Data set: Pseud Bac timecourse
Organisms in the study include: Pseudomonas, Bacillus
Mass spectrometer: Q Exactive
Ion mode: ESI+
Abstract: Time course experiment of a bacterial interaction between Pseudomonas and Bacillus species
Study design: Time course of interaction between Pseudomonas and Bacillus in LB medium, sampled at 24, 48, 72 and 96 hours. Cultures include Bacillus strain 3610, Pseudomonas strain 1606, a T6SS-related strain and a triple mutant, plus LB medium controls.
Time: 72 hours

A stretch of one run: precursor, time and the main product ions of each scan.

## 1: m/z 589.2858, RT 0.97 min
105.0662 9
129.1018 3
187.1077 100
199.0712 4
202.0821 4
268.0934 5
285.1186 10
286.0994 22
303.1288 3
304.1111 9
357.1777 6
375.1885 4
385.1771 15
403.1840 5
589.2854 4

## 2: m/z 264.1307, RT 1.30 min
79.9489 1
86.0967 24
87.1000 12
144.9987 1
150.0583 1
151.0619 2
158.1374 1
168.7929 1
264.1319 100

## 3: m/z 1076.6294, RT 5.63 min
119.0784 6
232.7516 6
320.2312 21
381.7980 6
391.2667 28
409.2257 10
481.2636 20
524.8541 6
590.3566 7
612.3005 8
1076.6332 100

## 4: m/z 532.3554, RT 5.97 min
175.8896 9
263.0464 11
319.1096 40
375.1724 100
381.1334 8
431.2349 38
487.2950 16
532.3530 38

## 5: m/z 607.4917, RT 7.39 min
95.0855 2
107.8694 2
130.0538 2
145.1552 2
184.1266 2
194.0524 2
299.2577 13
309.2414 18
429.8292 3
487.7291 3
607.4910 100

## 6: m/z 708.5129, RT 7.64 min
186.0537 4
210.8584 3
327.0765 13
383.1422 26
439.2038 55
495.2662 100
521.6984 3
544.9611 3
551.3295 51
607.3904 66
663.4550 42
